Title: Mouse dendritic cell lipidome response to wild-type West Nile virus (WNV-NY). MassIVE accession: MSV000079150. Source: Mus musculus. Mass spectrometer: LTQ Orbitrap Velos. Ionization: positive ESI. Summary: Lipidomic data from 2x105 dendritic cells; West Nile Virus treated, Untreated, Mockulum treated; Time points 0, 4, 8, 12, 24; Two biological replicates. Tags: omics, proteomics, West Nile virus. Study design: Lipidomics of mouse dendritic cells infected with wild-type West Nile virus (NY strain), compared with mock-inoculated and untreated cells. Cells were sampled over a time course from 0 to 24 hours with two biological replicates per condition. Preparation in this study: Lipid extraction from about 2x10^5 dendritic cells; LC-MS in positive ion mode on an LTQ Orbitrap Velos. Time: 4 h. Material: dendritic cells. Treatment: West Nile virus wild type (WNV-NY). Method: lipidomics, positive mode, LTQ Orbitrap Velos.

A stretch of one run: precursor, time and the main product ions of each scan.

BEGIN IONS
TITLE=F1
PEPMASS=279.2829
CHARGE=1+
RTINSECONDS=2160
97.137 7
109.128 13
111.082 6
149.119 10
155.154 7
163.126 7
165.155 12
179.197 16
195.099 7
205.193 22
215.226 11
221.265 10
223.041 52
223.911 7
243.238 10
261.248 100
262.223 50
263.318 22
END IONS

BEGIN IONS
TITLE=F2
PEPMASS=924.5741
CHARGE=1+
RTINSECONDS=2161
311.298 25
372.205 22
420.285 49
477.194 32
488.259 43
507.332 33
508.421 100
550.197 51
643.292 39
675.473 28
692.646 18
706.338 23
811.380 34
816.355 15
866.486 37
868.420 58
906.475 42
907.583 100
END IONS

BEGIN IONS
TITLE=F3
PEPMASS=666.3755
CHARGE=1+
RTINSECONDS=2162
271.209 7
279.117 8
335.180 11
433.159 4
453.128 6
509.191 38
565.254 15
621.317 100
END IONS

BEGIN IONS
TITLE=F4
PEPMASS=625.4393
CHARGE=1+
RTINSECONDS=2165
97.110 16
117.011 31
141.009 18
180.092 19
219.177 100
355.273 22
365.826 19
370.419 21
435.165 79
436.168 64
512.206 30
513.201 35
560.737 21
END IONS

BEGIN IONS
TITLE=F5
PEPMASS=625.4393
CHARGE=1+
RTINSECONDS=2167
219.201 83
278.928 13
338.897 15
407.155 23
418.242 21
419.252 28
435.318 15
436.288 20
437.210 13
512.195 14
513.263 25
550.352 11
568.291 37
569.349 100
570.186 11
571.772 13
607.709 15
617.208 14
END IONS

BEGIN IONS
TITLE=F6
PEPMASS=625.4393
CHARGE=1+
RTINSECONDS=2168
219.176 62
242.269 10
337.193 11
341.410 12
406.249 11
407.173 30
418.132 24
419.199 37
437.428 30
513.484 18
522.601 15
537.506 10
566.852 10
568.252 29
569.383 100
570.354 11
607.423 35
617.017 11
END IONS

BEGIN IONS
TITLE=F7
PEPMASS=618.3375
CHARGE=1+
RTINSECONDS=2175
336.378 49
337.285 15
361.083 11
369.323 41
400.230 12
441.425 22
455.495 9
461.289 12
530.572 10
545.226 17
560.427 19
561.466 94
562.411 35
587.499 13
599.663 28
600.756 100
602.046 12
609.475 26
END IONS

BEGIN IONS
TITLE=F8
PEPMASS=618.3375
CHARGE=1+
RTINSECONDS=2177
191.200 14
300.833 14
336.263 50
337.353 23
369.187 59
370.286 28
426.439 15
433.311 15
533.239 15
534.481 18
555.525 14
561.283 100
562.405 45
583.599 27
586.609 27
599.550 21
600.559 42
601.456 62
END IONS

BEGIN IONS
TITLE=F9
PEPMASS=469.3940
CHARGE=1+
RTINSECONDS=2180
95.087 8
97.102 5
109.102 7
121.102 5
141.071 6
227.049 7
239.049 19
261.260 7
279.271 16
289.256 8
305.250 6
307.266 24
325.277 32
343.288 100
379.324 29
397.335 51
413.059 40
469.387 6
END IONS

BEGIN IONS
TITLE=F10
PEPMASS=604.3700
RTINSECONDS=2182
166.024 33
167.028 7
168.029 3
219.177 12
220.180 13
221.184 5
241.159 1
242.161 1
384.194 6
385.197 14
386.199 10
604.369 100
END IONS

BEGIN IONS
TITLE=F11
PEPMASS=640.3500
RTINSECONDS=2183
283.266 16
297.284 5
354.194 3
388.194 3
434.163 5
527.192 9
528.197 12
543.755 3
583.251 26
584.256 100
END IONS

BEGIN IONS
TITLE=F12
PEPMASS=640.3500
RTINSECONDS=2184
283.312 7
298.337 6
433.251 7
528.277 4
583.351 29
584.291 100
622.498 5
623.443 48
END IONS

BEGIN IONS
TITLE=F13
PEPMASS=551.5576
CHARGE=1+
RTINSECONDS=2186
247.301 4
270.290 51
282.261 100
433.450 3
479.478 7
495.372 14
533.382 15
534.370 6
END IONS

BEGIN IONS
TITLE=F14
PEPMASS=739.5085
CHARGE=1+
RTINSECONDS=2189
170.076 3
219.146 30
303.188 14
521.357 100
522.396 7
683.584 4
721.590 5
END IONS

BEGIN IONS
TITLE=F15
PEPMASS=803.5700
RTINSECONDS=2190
182.158 4
203.196 4
219.106 100
220.107 74
221.156 14
506.318 5
561.152 4
602.554 3
618.329 4
635.543 4
694.659 4
729.529 9
730.529 5
785.308 10
786.397 56
END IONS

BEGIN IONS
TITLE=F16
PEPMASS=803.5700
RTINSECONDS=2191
203.053 7
204.106 11
219.100 100
220.132 99
221.189 16
560.653 5
562.371 11
618.328 6
674.106 13
718.469 4
729.136 6
730.509 9
747.482 5
758.563 5
768.749 6
773.045 7
785.072 18
786.388 78
END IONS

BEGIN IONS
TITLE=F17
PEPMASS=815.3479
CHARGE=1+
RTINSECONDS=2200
194.925 100
219.178 4
573.535 4
656.615 4
759.625 4
770.666 3
796.508 6
797.698 8
END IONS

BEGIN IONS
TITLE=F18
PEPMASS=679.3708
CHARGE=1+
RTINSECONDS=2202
283.249 15
398.474 19
407.360 16
485.444 27
491.427 25
533.452 13
575.495 28
580.380 17
594.084 28
596.456 36
607.540 38
615.368 37
621.341 100
623.580 24
635.363 35
643.576 27
661.544 51
662.686 65
END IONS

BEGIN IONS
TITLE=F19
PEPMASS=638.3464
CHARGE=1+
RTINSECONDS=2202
337.027 4
353.191 7
354.194 8
393.091 9
394.094 9
525.183 10
526.188 29
581.241 12
582.250 100
END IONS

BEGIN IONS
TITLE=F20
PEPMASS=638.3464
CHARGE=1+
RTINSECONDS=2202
526.289 3
581.367 24
582.274 100
583.251 4
621.316 17
END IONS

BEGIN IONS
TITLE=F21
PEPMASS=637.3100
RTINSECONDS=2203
165.033 3
337.027 11
353.191 14
393.091 24
469.122 5
525.184 43
581.247 100
581.334 3
END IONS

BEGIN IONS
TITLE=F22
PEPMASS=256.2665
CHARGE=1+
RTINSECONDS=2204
71.056 11
114.121 8
116.123 11
121.147 18
125.164 56
130.114 10
139.119 13
144.079 7
197.213 7
201.135 11
203.125 26
212.113 10
214.198 20
221.222 11
228.081 21
236.221 8
237.209 10
239.163 100
END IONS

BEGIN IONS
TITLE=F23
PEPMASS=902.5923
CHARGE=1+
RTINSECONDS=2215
221.201 8
265.074 6
309.343 10
353.296 8
356.754 8
361.757 5
397.373 4
441.066 6
580.195 6
603.647 45
621.291 33
693.063 10
726.370 8
751.543 12
797.669 6
845.301 7
857.478 9
885.743 100
END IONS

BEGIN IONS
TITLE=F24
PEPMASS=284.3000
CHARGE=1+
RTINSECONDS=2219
143.160 4
164.204 3
178.205 3
247.285 8
248.262 45
249.274 51
266.303 65
267.278 100
END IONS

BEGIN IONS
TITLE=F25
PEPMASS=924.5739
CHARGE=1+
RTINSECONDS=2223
277.340 64
338.274 36
372.212 24
459.419 56
537.475 56
643.506 100
672.680 39
705.476 34
749.712 41
791.424 21
796.662 22
802.747 50
840.058 74
878.782 26
888.553 39
897.105 99
906.287 29
907.084 52
END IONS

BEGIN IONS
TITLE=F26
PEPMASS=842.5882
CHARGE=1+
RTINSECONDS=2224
297.317 61
328.978 90
539.517 42
543.120 45
545.506 39
585.536 40
590.957 42
598.072 44
761.114 48
786.533 54
793.840 48
797.635 69
806.794 61
809.205 89
823.213 45
824.968 100
826.101 72
836.204 42
END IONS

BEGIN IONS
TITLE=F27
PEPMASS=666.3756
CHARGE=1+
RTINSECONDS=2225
223.054 3
271.209 7
279.117 9
335.181 12
433.159 5
453.128 6
509.191 40
565.254 17
621.317 100
END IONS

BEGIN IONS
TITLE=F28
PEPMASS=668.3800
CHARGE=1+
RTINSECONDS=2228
272.212 3
279.118 3
280.121 4
335.182 3
336.184 5
337.185 4
510.194 17
511.196 23
566.258 4
567.260 13
622.320 12
623.323 100
END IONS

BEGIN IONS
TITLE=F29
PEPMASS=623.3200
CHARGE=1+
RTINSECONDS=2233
147.119 3
148.122 2
189.166 1
245.000 2
279.118 1
295.112 1
296.115 1
321.031 1
322.034 1
377.096 1
378.098 2
379.101 1
433.159 12
434.162 22
435.165 10
566.259 1
567.259 1
623.324 100
END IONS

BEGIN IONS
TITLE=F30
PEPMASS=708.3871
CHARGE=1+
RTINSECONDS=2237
106.068 7
135.965 7
138.899 7
213.127 18
232.956 8
291.246 31
292.249 36
488.222 19
495.274 8
509.190 28
518.227 17
551.326 16
573.833 7
607.399 13
621.316 62
663.453 8
667.247 15
678.357 100
END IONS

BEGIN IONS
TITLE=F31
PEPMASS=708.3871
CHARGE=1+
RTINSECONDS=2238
291.276 10
292.332 11
439.521 3
575.413 3
607.471 7
621.316 100
621.920 5
649.978 4
652.392 4
663.424 72
664.118 3
667.360 24
678.482 47
690.563 6
699.990 5
END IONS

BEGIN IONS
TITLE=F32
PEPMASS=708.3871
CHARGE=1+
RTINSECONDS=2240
291.273 6
292.280 9
607.561 5
621.433 100
663.454 55
664.230 5
667.403 24
678.357 54
691.478 8
END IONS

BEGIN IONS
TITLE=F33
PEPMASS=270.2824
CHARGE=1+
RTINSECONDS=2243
88.101 19
100.044 9
102.083 21
139.162 10
149.145 8
158.125 100
163.075 11
172.068 16
177.171 11
186.144 10
197.197 12
198.148 21
210.124 9
215.245 86
216.235 52
228.164 69
252.230 60
253.161 18
END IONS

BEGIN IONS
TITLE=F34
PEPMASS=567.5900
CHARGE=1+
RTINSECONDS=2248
216.184 4
283.208 12
284.241 46
285.147 5
310.661 4
336.157 10
337.172 11
377.145 4
423.315 14
477.340 14
495.435 100
509.222 10
510.381 19
511.226 86
512.194 5
522.621 5
549.509 64
550.421 28
END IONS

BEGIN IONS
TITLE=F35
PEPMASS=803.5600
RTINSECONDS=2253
203.197 5
204.118 4
219.109 100
220.190 84
221.219 18
561.464 3
562.337 5
572.762 4
590.425 4
718.462 4
728.486 4
729.582 5
730.453 13
745.543 4
747.548 7
768.701 6
785.465 13
786.623 62
END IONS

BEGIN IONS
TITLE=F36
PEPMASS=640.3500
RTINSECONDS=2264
133.087 8
297.282 21
321.184 4
357.113 3
367.091 3
387.191 4
388.197 5
433.161 7
434.159 6
437.669 3
527.192 10
528.194 10
583.253 33
584.256 100
END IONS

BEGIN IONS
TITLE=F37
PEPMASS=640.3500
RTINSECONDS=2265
355.234 4
433.054 4
434.266 7
528.365 6
577.646 5
583.160 25
584.309 100
585.281 6
605.242 4
622.340 9
623.393 62
END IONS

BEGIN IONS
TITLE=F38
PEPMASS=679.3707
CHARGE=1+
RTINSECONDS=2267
397.250 50
449.263 18
488.311 38
489.378 53
491.391 34
492.429 57
548.524 38
574.339 62
616.200 100
619.743 48
643.155 25
647.584 19
661.980 33
662.716 57
END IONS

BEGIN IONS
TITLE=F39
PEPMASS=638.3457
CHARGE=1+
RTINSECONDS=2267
337.027 4
353.191 5
354.194 3
393.090 10
394.094 8
525.184 8
526.188 26
581.245 14
582.250 100
END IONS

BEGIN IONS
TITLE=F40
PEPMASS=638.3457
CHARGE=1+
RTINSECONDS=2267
526.173 3
581.284 20
582.251 100
583.204 3
621.325 22
END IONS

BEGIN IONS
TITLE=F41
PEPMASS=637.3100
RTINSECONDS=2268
353.191 3
393.090 5
525.185 19
581.248 100
637.306 35
END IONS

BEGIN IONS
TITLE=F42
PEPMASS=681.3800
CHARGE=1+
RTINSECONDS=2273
371.159 16
395.350 10
443.256 9
465.119 12
475.198 41
525.307 7
537.596 7
609.535 12
621.440 25
622.453 100
623.436 7
625.451 10
633.373 8
649.371 38
650.989 9
663.731 21
664.433 9
672.932 31
END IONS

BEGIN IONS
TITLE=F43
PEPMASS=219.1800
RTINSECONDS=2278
95.050 2
105.046 3
141.002 16
203.145 3
219.177 100
END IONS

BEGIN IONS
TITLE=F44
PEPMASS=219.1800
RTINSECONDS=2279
135.079 12
141.050 100
149.119 15
163.168 36
177.229 34
177.993 10
187.027 16
203.149 56
END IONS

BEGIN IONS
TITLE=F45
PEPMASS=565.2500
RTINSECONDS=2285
215.173 3
241.139 4
271.183 11
279.073 5
335.169 15
453.110 7
509.228 100
END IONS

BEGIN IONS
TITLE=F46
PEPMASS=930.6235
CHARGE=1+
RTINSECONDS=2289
310.257 13
359.279 4
451.879 3
555.941 8
603.653 13
621.333 100
623.527 15
631.521 4
719.342 3
840.650 4
863.387 3
871.267 3
913.350 7
917.210 4
END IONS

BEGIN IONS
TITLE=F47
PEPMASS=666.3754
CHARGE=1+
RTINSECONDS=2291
223.055 4
271.209 7
279.117 9
335.181 10
433.158 5
453.128 6
509.191 38
565.254 16
621.317 100
END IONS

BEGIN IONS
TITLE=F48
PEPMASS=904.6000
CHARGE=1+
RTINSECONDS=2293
311.185 17
587.610 3
604.637 3
605.597 4
799.776 3
819.375 7
869.695 15
887.603 100
END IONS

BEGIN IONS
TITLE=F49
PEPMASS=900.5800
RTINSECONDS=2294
280.223 39
300.177 9
506.201 9
509.353 13
601.579 12
603.586 27
604.747 10
621.341 100
637.305 7
644.111 12
650.601 7
714.427 11
815.515 15
819.811 8
842.400 11
844.641 20
852.601 14
883.840 32
END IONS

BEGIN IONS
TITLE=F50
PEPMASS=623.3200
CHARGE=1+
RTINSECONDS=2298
147.118 3
148.122 2
189.166 1
190.170 1
239.049 1
245.000 2
295.113 1
296.116 1
321.033 1
322.036 1
377.096 2
378.098 2
379.102 1
433.159 10
434.162 21
435.165 10
566.254 1
623.324 100
END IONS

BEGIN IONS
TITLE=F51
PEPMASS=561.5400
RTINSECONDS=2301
280.294 100
282.279 14
432.170 10
445.336 9
475.501 9
489.444 9
497.483 22
498.459 23
501.369 10
503.462 23
505.330 20
515.443 9
516.401 23
526.496 28
532.690 9
543.450 62
544.544 84
546.295 10
END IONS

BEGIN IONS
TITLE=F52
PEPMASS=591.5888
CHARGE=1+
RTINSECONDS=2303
279.319 3
296.292 100
308.324 3
309.253 5
310.360 6
535.370 5
536.187 3
555.616 4
556.405 3
573.528 18
574.472 18
END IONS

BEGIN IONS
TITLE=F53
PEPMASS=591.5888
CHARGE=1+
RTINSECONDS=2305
177.143 7
279.302 7
296.240 100
297.152 7
310.354 11
361.356 3
462.423 4
493.384 3
519.443 7
531.432 5
535.334 5
548.669 5
555.514 4
568.972 6
573.586 32
574.507 27
575.341 3
582.417 4
END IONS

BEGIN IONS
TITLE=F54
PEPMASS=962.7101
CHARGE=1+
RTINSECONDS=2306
311.265 83
355.278 3
443.378 7
635.438 3
901.669 4
945.054 12
945.698 100
END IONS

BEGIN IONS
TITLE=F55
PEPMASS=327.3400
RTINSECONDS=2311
85.109 9
95.128 20
109.109 18
111.137 7
123.163 12
137.112 6
163.134 4
165.176 5
174.988 11
177.200 7
184.101 6
250.928 100
253.279 30
255.266 9
271.206 69
291.265 5
309.285 42
310.281 35
END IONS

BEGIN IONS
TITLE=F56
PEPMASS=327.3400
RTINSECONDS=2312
97.088 21
109.101 18
133.167 4
137.099 7
175.009 9
187.223 5
235.182 14
250.957 100
251.911 5
253.282 38
265.191 4
272.343 4
281.322 6
282.289 5
292.271 6
295.246 7
309.338 41
310.362 26
END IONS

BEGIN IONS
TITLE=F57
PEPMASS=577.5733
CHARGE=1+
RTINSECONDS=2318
247.232 4
265.286 10
279.302 5
282.299 99
294.182 5
296.275 100
311.354 9
385.351 7
431.403 4
433.437 15
435.364 9
448.379 4
480.979 12
521.293 7
559.567 18
560.522 11
561.462 5
569.305 10
END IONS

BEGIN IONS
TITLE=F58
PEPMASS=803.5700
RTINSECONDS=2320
219.094 100
220.105 76
221.210 15
369.175 3
562.480 4
618.397 4
657.138 3
674.428 6
712.460 5
729.771 3
730.635 6
747.572 3
768.463 10
785.433 18
786.456 44
END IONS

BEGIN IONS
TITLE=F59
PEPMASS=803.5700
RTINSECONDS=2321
182.165 4
203.116 8
219.113 100
220.129 78
221.197 15
505.060 4
510.326 4
561.322 6
562.292 5
618.282 4
674.493 5
712.505 6
729.711 6
730.592 12
768.733 5
784.406 6
785.560 13
786.483 54
END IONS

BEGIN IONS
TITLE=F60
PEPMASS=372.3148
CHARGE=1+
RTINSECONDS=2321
106.087 4
116.969 39
117.973 8
118.985 6
124.025 3
192.898 6
195.038 100
196.041 100
197.043 5
233.134 3
268.952 8
283.266 6
285.010 5
286.012 12
311.004 4
312.001 8
330.013 11
356.071 6
END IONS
